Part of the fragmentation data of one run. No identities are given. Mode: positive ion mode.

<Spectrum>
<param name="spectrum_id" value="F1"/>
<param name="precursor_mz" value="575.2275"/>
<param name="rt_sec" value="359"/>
<mass>339.186 359.179 483.176 484.186 485.191 498.200 499.211 500.212 501.199 513.231 514.227 515.237 516.213 517.215 525.189 531.237 532.237 533.244 543.195 557.218 558.234 575.227</mass>
<abundance>34 46 50 94 50 227 725 299 86 106 104 47 245 141 73 999 367 78 39 290 79 678</abundance>
</Spectrum>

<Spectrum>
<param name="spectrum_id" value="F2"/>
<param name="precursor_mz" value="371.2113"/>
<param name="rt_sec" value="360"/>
<mass>81.040 91.025 105.045 119.059 124.063 133.077 145.080 147.095 163.127 180.076 197.112 283.251 296.320 297.324 307.148 326.331 327.336 341.172 359.184 369.197 369.231 371.207</mass>
<abundance>115 55 61 73 55 115 80 120 53 71 66 182 712 91 106 999 267 66 73 294 131 175</abundance>
</Spectrum>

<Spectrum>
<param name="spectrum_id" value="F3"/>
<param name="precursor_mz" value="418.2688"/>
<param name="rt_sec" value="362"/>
<mass>136.050 150.067 155.987 171.012 198.038 212.053 218.135 219.141 286.201 287.208 354.268 355.271 356.275 403.245 404.249 418.268</mass>
<abundance>30 73 17 19 15 15 210 59 34 13 465 89 14 37 10 999</abundance>
</Spectrum>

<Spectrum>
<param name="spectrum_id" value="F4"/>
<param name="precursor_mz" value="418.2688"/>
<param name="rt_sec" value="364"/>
<mass>109.023 136.050 150.067 151.072 155.987 171.011 198.037 205.124 212.054 218.135 219.140 272.186 286.203 287.206 354.268 355.271 356.277 403.245 404.247 418.269</mass>
<abundance>14 27 95 10 22 20 18 10 18 258 71 9 34 11 468 114 17 38 9 999</abundance>
</Spectrum>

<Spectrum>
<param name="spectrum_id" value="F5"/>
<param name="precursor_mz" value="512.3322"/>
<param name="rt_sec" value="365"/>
<mass>71.054 75.013 83.056 85.073 88.010 98.957 106.023 111.091 139.988 154.988 155.158 173.001 185.998 306.308 324.324 327.316 328.320 338.299 402.254 407.286 425.297 426.300</mass>
<abundance>92 216 44 224 532 999 348 42 40 830 51 457 125 62 43 508 100 46 251 134 341 95</abundance>
</Spectrum>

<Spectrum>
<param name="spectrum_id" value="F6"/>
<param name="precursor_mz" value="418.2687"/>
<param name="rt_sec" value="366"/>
<mass>81.041 124.974 150.067 154.048 155.989 171.012 218.136 219.142 281.127 286.206 339.152 341.169 343.184 354.268 355.270 356.277 358.167 359.182 403.245 404.242 416.250 418.268</mass>
<abundance>14 13 79 13 13 13 270 107 20 44 14 26 13 525 110 23 13 18 78 18 16 999</abundance>
</Spectrum>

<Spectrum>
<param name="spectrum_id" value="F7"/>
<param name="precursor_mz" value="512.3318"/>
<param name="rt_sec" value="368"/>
<mass>98.957 154.989 173.001 327.313 338.291 379.323 453.257 453.292 461.346 463.303 470.350 470.851 471.311 471.349 473.360 478.327 479.353 479.856 480.351 481.320 489.321 507.331</mass>
<abundance>462 409 233 199 156 134 185 116 130 128 271 132 176 113 183 168 999 620 194 274 311 187</abundance>
</Spectrum>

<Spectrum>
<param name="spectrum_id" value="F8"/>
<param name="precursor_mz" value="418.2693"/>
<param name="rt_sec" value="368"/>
<mass>97.073 129.046 136.049 145.077 147.093 149.112 150.065 157.081 159.095 180.077 189.085 197.117 211.132 218.137 341.171 354.267 355.270 359.180 379.330 380.337 397.340 418.269</mass>
<abundance>84 95 95 137 86 109 97 165 107 94 266 143 79 209 82 443 97 349 211 82 155 999</abundance>
</Spectrum>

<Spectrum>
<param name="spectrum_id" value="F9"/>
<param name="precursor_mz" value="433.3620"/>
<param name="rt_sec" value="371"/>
<mass>95.057 105.042 121.078 135.090 145.081 149.111 157.079 159.094 161.111 175.092 181.083 187.128 189.084 201.145 211.128 332.174 333.229 379.327 397.338 413.286 430.286 431.291</mass>
<abundance>90 121 109 113 112 82 95 142 98 87 102 88 116 103 85 205 130 235 298 89 999 587</abundance>
</Spectrum>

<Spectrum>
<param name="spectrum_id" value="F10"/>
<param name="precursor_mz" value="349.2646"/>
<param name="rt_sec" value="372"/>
<mass>109.038 123.055 179.124 180.127 193.140 293.199 331.254 349.264</mass>
<abundance>52 135 999 121 31 42 24 220</abundance>
</Spectrum>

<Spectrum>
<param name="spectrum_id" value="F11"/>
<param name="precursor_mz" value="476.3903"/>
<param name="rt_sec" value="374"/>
<mass>74.030 101.943 121.076 129.980 147.093 307.098 344.345 345.343 357.162 359.175 367.307 393.224 417.188 418.191 419.190 440.367 442.288 443.290 458.382 473.344 474.337 476.388</mass>
<abundance>31 22 26 56 27 28 359 64 24 32 37 23 164 74 29 35 999 207 22 68 64 32</abundance>
</Spectrum>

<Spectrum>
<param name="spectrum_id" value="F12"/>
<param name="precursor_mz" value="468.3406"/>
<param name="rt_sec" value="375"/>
<mass>71.054 75.013 85.072 98.957 123.991 142.004 154.989 173.001 294.304 295.306 312.315 313.318 327.315 328.320 392.287 407.162 425.297 448.314 466.321</mass>
<abundance>20 22 29 188 32 65 99 57 999 202 222 53 65 28 82 47 101 57 92</abundance>
</Spectrum>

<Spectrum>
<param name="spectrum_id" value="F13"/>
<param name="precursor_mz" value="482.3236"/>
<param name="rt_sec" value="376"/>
<mass>136.050 150.066 178.101 206.134 220.151 358.299 359.303 360.313 407.274 418.323 419.326 422.300 423.303 424.300 482.323</mass>
<abundance>49 42 22 33 34 387 102 31 25 282 76 999 298 70 670</abundance>
</Spectrum>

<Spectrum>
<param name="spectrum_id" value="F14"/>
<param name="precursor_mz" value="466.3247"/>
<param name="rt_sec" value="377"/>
<mass>154.989 294.304 295.307 296.311 312.315 313.318 392.285 448.314 466.325</mass>
<abundance>58 999 244 21 241 66 58 63 90</abundance>
</Spectrum>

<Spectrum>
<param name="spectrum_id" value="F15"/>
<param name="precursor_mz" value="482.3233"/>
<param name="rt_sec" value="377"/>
<mass>136.049 150.067 206.134 220.150 358.299 359.303 360.314 407.277 418.323 419.325 422.300 423.304 424.300 482.324</mass>
<abundance>67 41 36 27 382 102 25 31 301 80 999 301 75 685</abundance>
</Spectrum>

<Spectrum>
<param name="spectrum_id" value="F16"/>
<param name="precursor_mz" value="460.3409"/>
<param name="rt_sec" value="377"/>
<mass>108.022 109.075 118.896 136.907 154.921 168.050 172.931 190.944 210.952 294.300 319.310 336.316 337.319 338.326 359.180 400.321 443.222</mass>
<abundance>118 22 42 109 60 26 49 33 21 36 22 999 325 20 23 24 38</abundance>
</Spectrum>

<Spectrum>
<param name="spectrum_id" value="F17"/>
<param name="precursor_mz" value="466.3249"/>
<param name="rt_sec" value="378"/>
<mass>84.051 98.956 154.988 294.304 295.307 312.315 313.319 392.285 448.314 464.232 466.325</mass>
<abundance>21 22 60 999 239 222 57 56 56 22 74</abundance>
</Spectrum>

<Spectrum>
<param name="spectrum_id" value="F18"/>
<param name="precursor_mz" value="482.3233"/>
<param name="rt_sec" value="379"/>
<mass>104.079 136.050 150.068 206.134 220.153 347.289 356.280 358.298 359.304 360.312 416.311 418.324 419.325 420.286 420.336 421.285 422.300 423.303 424.302 467.299 480.304 482.323</mass>
<abundance>30 112 58 38 28 27 34 341 94 61 27 599 154 56 46 51 999 309 82 38 67 884</abundance>
</Spectrum>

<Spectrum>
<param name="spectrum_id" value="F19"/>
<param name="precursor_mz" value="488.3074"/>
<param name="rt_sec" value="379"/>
<mass>104.078 120.938 140.046 145.077 145.974 173.113 176.974 194.984 296.125 323.165 365.289 427.250 429.260 445.265 446.267 447.276 448.277 463.248 473.318 485.332 485.361 488.303</mass>
<abundance>57 82 105 71 68 62 243 49 65 79 75 75 102 999 388 250 75 60 102 89 83 148</abundance>
</Spectrum>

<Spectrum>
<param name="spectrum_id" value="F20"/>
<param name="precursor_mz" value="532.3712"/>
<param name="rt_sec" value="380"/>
<mass>86.067 104.080 146.959 473.296 474.300 475.301 532.371</mass>
<abundance>37 207 62 999 254 43 147</abundance>
</Spectrum>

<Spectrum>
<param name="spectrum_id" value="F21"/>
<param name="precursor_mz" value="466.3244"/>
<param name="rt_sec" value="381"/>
<mass>154.989 294.304 295.308 312.315 313.319 315.156 392.283 393.292 448.313 463.237 464.232 466.326</mass>
<abundance>59 999 266 228 46 53 52 31 44 32 79 140</abundance>
</Spectrum>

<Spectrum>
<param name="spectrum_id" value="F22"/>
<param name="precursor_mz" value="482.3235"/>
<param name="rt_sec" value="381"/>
<mass>95.059 136.051 150.069 206.132 225.150 246.168 264.257 315.158 316.154 347.276 358.300 359.174 359.303 360.308 407.272 418.323 419.328 422.301 423.304 424.296 480.296 482.324</mass>
<abundance>45 79 53 37 28 43 37 60 29 32 389 30 119 35 31 395 102 999 298 55 47 578</abundance>
</Spectrum>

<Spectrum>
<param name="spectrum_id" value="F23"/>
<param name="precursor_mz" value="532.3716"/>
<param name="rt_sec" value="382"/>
<mass>86.067 104.080 146.959 471.282 473.296 474.299 475.301 532.371</mass>
<abundance>31 200 67 29 999 266 44 144</abundance>
</Spectrum>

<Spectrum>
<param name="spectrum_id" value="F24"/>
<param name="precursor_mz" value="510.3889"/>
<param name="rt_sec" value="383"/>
<mass>86.067 104.080 105.084 124.975 166.042 184.054 185.057 508.371 510.389</mass>
<abundance>108 999 61 208 45 748 50 22 590</abundance>
</Spectrum>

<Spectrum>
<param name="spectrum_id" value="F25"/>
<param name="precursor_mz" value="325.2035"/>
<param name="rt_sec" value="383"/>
<mass>93.042 105.045 130.977 143.064 147.095 151.042 157.080 159.039 171.078 175.089 183.099 186.120 187.131 197.112 212.139 236.115 267.194 282.306 309.180 325.204</mass>
<abundance>34 36 39 63 37 31 46 32 30 33 45 51 32 49 33 32 84 73 38 999</abundance>
</Spectrum>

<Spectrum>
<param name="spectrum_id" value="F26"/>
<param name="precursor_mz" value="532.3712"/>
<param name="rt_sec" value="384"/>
<mass>86.067 104.080 146.958 471.278 473.297 474.298 475.299 532.376</mass>
<abundance>47 238 63 23 999 289 44 136</abundance>
</Spectrum>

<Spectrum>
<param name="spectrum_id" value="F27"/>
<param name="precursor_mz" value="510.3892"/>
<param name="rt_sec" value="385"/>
<mass>86.067 104.080 105.084 124.975 166.043 181.007 184.054 185.057 508.371 510.388</mass>
<abundance>118 999 66 214 42 22 792 46 22 537</abundance>
</Spectrum>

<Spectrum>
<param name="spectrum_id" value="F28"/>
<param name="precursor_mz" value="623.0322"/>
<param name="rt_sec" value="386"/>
<mass>289.930 323.187 325.204 331.944 351.953 353.946 393.962 413.970 415.967 455.983 457.979 475.990 477.984 478.986 540.003 541.009 558.015 623.032</mass>
<abundance>52 66 86 89 65 39 154 111 100 160 52 164 298 43 822 79 239 999</abundance>
</Spectrum>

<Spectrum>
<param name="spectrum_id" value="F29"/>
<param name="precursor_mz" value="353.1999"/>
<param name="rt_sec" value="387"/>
<mass>93.040 105.041 107.059 109.040 110.071 117.044 119.062 131.065 157.079 168.995 183.100 187.130 189.084 189.112 202.093 209.110 230.120 308.321 309.163 310.160 341.173 353.199</mass>
<abundance>49 46 43 51 45 48 91 58 59 43 57 49 96 45 49 48 49 130 51 44 69 999</abundance>
</Spectrum>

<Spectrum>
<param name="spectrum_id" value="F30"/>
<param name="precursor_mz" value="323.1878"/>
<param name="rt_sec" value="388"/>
<mass>67.020 79.026 97.037 107.055 119.059 121.075 131.064 133.075 135.094 147.057 149.111 156.070 169.081 171.017 171.070 180.075 181.079 189.083 197.116 216.164 309.160 323.186</mass>
<abundance>47 55 57 56 48 100 54 70 74 53 58 50 61 47 80 80 53 157 51 49 63 999</abundance>
</Spectrum>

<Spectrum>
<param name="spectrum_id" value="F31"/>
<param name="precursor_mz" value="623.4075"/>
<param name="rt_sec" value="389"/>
<mass>269.923 323.187 324.191 325.203 326.207 331.943 341.199 351.951 393.963 413.971 415.966 455.983 457.977 475.991 477.984 540.003 541.005 558.015</mass>
<abundance>49 474 103 322 66 105 101 88 196 123 148 217 53 189 361 999 109 276</abundance>
</Spectrum>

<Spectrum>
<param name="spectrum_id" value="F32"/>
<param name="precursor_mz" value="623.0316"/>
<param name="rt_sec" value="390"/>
<mass>289.932 290.915 323.188 325.204 331.943 351.950 353.945 373.956 393.964 413.971 415.968 455.983 457.978 475.990 477.985 478.985 540.003 541.005 558.015 623.032</mass>
<abundance>37 36 36 65 89 70 40 37 139 104 110 130 40 154 284 43 766 79 242 999</abundance>
</Spectrum>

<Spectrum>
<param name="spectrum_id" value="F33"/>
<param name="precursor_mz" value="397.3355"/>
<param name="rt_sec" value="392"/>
<mass>70.034 95.057 97.049 113.044 115.061 116.062 135.093 141.043 142.049 157.077 180.076 189.088 264.257 291.153 309.161 317.225 329.235 333.319 361.311 379.325</mass>
<abundance>144 26 45 40 999 57 20 32 22 24 33 35 30 66 84 27 24 26 44 60</abundance>
</Spectrum>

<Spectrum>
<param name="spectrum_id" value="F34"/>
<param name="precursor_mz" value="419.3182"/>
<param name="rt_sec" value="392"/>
<mass>98.954 137.045 138.051 154.988 169.080 179.061 184.060 199.129 205.122 208.128 218.136 291.147 299.221 309.163 327.175 341.165 356.285 373.257 391.267 417.253 417.326 419.318</mass>
<abundance>13 117 13 25 12 88 10 11 11 9 24 24 12 65 15 13 22 12 12 15 10 999</abundance>
</Spectrum>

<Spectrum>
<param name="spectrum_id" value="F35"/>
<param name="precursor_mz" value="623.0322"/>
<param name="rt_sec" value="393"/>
<mass>289.932 290.916 325.203 331.945 351.949 353.947 393.964 413.972 415.967 455.981 457.977 475.989 477.986 540.004 541.007 558.014 559.017 623.032</mass>
<abundance>60 47 77 76 56 37 177 134 105 178 60 164 320 827 91 274 40 999</abundance>
</Spectrum>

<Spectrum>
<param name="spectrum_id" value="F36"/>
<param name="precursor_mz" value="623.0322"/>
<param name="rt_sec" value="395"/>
<mass>289.931 291.927 323.186 325.204 331.945 333.940 351.951 352.935 353.949 393.963 413.969 415.966 455.983 457.977 475.990 477.985 478.981 540.004 541.007 558.014 623.033</mass>
<abundance>50 37 43 49 71 37 60 40 47 169 89 110 149 54 194 330 53 824 85 248 999</abundance>
</Spectrum>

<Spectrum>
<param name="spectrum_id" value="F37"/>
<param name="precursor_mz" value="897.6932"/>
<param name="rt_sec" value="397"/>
<mass>75.013 85.072 93.026 127.125 133.026 141.141 155.157 169.173 225.243 299.284 317.294 318.298 319.301 391.274 395.311 450.350 471.324</mass>
<abundance>56 25 270 25 46 38 21 25 39 54 999 196 30 38 51 41 84</abundance>
</Spectrum>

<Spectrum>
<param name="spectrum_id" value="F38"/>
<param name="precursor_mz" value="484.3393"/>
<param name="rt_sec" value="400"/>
<mass>136.050 146.986 150.066 178.101 206.133 220.150 260.149 338.331 339.335 360.315 361.319 409.292 410.297 411.299 419.819 440.281 441.285 458.292 481.330 481.834 482.334 484.339</mass>
<abundance>35 111 22 9 15 15 9 38 10 291 79 173 89 21 9 41 12 14 19 15 9 999</abundance>
</Spectrum>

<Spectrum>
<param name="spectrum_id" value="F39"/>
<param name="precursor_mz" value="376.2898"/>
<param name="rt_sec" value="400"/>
<mass>84.051 91.998 294.304 295.307 330.282 331.286 332.280 333.283</mass>
<abundance>42 27 428 77 999 177 271 29</abundance>
</Spectrum>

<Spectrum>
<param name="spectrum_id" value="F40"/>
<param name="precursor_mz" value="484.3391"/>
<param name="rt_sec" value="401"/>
<mass>136.050 146.986 150.067 162.951 178.100 206.134 220.151 248.182 338.332 360.315 361.318 362.321 409.292 410.298 411.298 419.317 440.281 441.283 458.294 481.330 481.832 484.339</mass>
<abundance>41 115 26 9 9 17 21 10 36 304 85 11 173 106 24 10 34 11 11 17 11 999</abundance>
</Spectrum>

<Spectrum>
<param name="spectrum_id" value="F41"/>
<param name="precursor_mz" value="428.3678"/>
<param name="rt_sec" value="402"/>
<mass>84.999 86.002 95.058 109.074 144.079 267.254 367.180 369.292 370.294 428.367</mass>
<abundance>889 49 19 20 144 46 18 163 44 999</abundance>
</Spectrum>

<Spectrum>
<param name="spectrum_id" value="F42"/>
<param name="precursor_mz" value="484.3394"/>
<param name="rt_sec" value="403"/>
<mass>95.007 122.034 136.049 140.045 145.979 146.985 150.068 178.101 206.136 220.153 234.168 310.323 341.163 347.183 360.314 361.316 409.291 410.296 411.299 481.362 482.314 484.339</mass>
<abundance>9 16 30 11 14 154 25 14 10 27 13 10 13 9 267 73 171 85 19 9 9 999</abundance>
</Spectrum>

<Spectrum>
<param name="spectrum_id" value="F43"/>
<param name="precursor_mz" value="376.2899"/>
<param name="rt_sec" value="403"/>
<mass>84.051 91.997 294.304 295.306 330.282 331.285 332.279 333.282</mass>
<abundance>48 30 441 88 999 190 264 35</abundance>
</Spectrum>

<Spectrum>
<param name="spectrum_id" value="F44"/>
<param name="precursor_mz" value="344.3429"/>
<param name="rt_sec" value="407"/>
<mass>74.029 91.025 93.042 107.060 119.058 121.074 133.077 135.055 143.061 145.078 147.095 149.074 157.080 159.095 171.095 173.116 175.090 187.130 189.110 285.211 342.174 344.344</mass>
<abundance>744 170 198 215 242 136 183 126 166 278 227 253 155 217 135 159 193 178 126 132 143 999</abundance>
</Spectrum>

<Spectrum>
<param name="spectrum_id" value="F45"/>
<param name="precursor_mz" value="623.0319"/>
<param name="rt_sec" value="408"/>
<mass>287.937 289.931 290.917 331.944 351.953 353.945 393.964 413.971 415.968 455.982 457.977 475.989 477.985 478.983 540.004 541.005 558.015 623.031</mass>
<abundance>35 47 42 78 56 41 163 121 90 140 41 179 285 41 777 92 255 999</abundance>
</Spectrum>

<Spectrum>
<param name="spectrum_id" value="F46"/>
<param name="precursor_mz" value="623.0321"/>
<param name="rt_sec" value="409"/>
<mass>269.924 289.933 290.916 311.936 331.943 351.952 353.947 393.962 413.971 415.966 455.983 457.978 475.990 477.986 540.004 541.006 558.015 623.032</mass>
<abundance>37 48 43 39 86 66 53 161 115 108 132 42 169 321 825 103 265 999</abundance>
</Spectrum>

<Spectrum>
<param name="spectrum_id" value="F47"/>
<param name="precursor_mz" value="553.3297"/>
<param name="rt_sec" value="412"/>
<mass>121.040 121.075 133.077 143.062 145.079 157.079 169.081 171.097 173.112 181.081 183.097 193.083 195.099 196.106 197.114 207.100 209.113 211.131 223.131 235.130 237.148 553.328</mass>
<abundance>377 434 321 264 360 410 472 552 290 453 308 262 295 370 448 266 356 999 344 362 318 528</abundance>
</Spectrum>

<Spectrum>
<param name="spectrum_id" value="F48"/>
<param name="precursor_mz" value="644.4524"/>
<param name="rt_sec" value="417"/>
<mass>86.067 104.080 105.084 132.078 262.240 264.255 265.258 280.251 325.204 341.199 500.480 502.496 503.499 518.488 520.506 521.507 644.452</mass>
<abundance>8 348 24 116 9 28 7 13 12 7 11 37 10 11 43 11 999</abundance>
</Spectrum>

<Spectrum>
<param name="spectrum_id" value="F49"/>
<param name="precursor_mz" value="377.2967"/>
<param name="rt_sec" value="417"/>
<mass>95.058 105.043 107.057 109.038 109.074 121.075 123.056 124.058 147.092 175.128 179.124 180.127 294.301 303.216 321.232 322.236 330.279 359.288 377.297</mass>
<abundance>29 27 21 63 30 25 220 31 32 20 999 105 25 23 148 36 31 37 471</abundance>
</Spectrum>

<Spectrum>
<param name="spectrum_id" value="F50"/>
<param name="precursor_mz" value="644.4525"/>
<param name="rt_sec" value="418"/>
<mass>104.080 105.083 132.078 133.080 264.255 280.251 325.203 500.480 502.494 503.499 518.489 520.506 521.511 644.453</mass>
<abundance>422 29 153 13 33 13 11 9 38 14 10 36 12 999</abundance>
</Spectrum>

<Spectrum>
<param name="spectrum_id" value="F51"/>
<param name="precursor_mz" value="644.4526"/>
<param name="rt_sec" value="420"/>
<mass>104.080 105.083 132.078 262.239 264.255 265.257 280.251 325.204 326.206 339.181 341.200 500.481 501.483 502.495 503.498 518.488 519.495 520.506 521.512 522.522 641.416 644.453</mass>
<abundance>464 34 143 21 151 23 65 71 21 17 33 58 18 173 54 54 21 179 57 18 17 999</abundance>
</Spectrum>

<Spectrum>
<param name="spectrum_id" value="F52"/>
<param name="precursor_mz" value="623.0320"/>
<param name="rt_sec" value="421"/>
<mass>289.930 331.944 351.950 353.945 393.963 395.961 413.969 415.965 455.983 457.977 475.990 477.986 540.004 541.004 558.015 623.031</mass>
<abundance>43 89 66 38 139 39 105 109 146 56 155 291 792 95 235 999</abundance>
</Spectrum>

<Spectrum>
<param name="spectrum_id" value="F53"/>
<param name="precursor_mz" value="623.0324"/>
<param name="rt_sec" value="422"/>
<mass>289.931 290.916 329.947 331.943 351.951 393.964 413.970 415.967 455.983 457.980 475.991 477.986 540.004 541.005 558.016 559.019 623.032</mass>
<abundance>40 43 45 77 67 154 123 93 151 49 153 314 807 80 231 36 999</abundance>
</Spectrum>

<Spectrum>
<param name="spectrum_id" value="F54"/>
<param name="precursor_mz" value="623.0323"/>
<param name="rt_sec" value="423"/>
<mass>125.968 269.924 289.929 290.917 291.928 331.944 333.937 351.950 373.959 393.964 395.959 413.971 415.965 455.982 457.979 475.990 477.986 540.004 541.008 558.016 623.032</mass>
<abundance>39 45 57 37 37 108 43 84 40 208 57 135 121 195 57 210 358 896 99 314 999</abundance>
</Spectrum>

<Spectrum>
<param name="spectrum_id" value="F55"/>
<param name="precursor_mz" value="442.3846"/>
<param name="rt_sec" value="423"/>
<mass>84.999 86.003 95.059 121.074 124.059 135.059 137.110 144.079 159.096 184.059 213.146 215.165 264.258 265.256 281.274 299.283 303.169 325.199 350.031 383.310 384.311 442.383</mass>
<abundance>656 41 38 34 19 18 25 108 18 21 19 22 48 23 52 20 20 18 19 190 59 999</abundance>
</Spectrum>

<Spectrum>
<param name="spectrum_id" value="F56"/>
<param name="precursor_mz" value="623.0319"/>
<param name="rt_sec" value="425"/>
<mass>269.923 289.931 290.914 291.926 331.943 351.952 393.963 395.962 413.970 415.965 455.983 457.981 475.989 477.986 478.982 540.004 541.007 558.015 623.032</mass>
<abundance>39 74 39 43 127 73 198 39 132 133 179 57 199 312 45 898 94 287 999</abundance>
</Spectrum>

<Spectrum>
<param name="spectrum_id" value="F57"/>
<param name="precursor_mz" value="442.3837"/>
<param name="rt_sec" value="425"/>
<mass>81.040 83.057 84.999 86.003 105.042 109.071 121.077 144.079 161.081 161.112 177.116 264.256 281.271 299.284 331.208 373.205 383.306 384.308 391.171 439.300 440.313 442.384</mass>
<abundance>31 24 806 43 26 25 32 146 25 31 24 37 29 31 31 43 193 46 25 34 24 999</abundance>
</Spectrum>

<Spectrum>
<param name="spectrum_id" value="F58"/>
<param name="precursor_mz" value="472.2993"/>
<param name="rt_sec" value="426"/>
<mass>315.219 375.242 412.276 413.279 414.282 472.299</mass>
<abundance>30 19 649 199 26 999</abundance>
</Spectrum>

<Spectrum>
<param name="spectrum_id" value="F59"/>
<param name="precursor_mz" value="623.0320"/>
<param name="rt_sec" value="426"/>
<mass>289.933 291.927 331.942 333.939 351.951 353.948 367.184 373.957 393.964 413.969 415.966 455.982 457.978 475.990 477.986 478.983 540.004 541.005 558.014 623.031</mass>
<abundance>54 38 99 41 65 36 59 37 189 98 121 168 40 187 271 36 783 95 250 999</abundance>
</Spectrum>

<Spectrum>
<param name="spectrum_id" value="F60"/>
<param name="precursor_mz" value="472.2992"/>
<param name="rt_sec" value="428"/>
<mass>311.281 312.286 315.218 316.221 369.345 375.244 412.276 413.280 414.280 472.299</mass>
<abundance>18 25 36 16 41 36 713 245 30 999</abundance>
</Spectrum>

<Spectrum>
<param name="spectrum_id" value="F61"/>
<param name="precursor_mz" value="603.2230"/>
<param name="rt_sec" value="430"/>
<mass>482.208 483.211 484.187 488.219 497.193 498.201 499.208 500.213 501.216 516.216 520.208 525.187 526.198 527.205 528.207 529.187 530.197 543.201 544.207 545.212 548.206 603.223</mass>
<abundance>71 105 58 53 52 679 724 286 58 44 62 66 93 786 337 138 42 122 143 49 52 999</abundance>
</Spectrum>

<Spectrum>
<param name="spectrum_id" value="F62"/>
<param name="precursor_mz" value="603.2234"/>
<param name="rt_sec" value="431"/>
<mass>482.205 483.210 484.188 488.218 497.194 498.202 499.208 500.214 501.221 516.213 520.208 525.189 526.197 527.205 528.208 529.212 530.191 543.200 544.206 545.211 548.204 603.223</mass>
<abundance>57 85 44 44 49 597 694 281 87 59 89 58 93 729 291 134 53 114 133 52 47 999</abundance>
</Spectrum>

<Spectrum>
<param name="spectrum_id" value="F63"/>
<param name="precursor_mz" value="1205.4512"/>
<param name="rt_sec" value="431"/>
<mass>527.205 603.223 604.226 605.234 606.240</mass>
<abundance>30 999 401 170 44</abundance>
</Spectrum>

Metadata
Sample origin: Sarcophyton glaucum
MS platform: maXis
Study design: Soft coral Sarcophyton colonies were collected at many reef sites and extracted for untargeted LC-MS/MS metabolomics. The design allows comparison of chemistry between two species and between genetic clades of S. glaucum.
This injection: material: soft coral tissue, dried; extract: dichloromethane-methanol (1:1); latitude and longitude as deposited: 7.08 N, 134.26 E; genotype: clade D; method: C18 reverse phase, ESI positive, maXis
Title: Sarcophyton coral samples from Palau
Tags: coral
Repository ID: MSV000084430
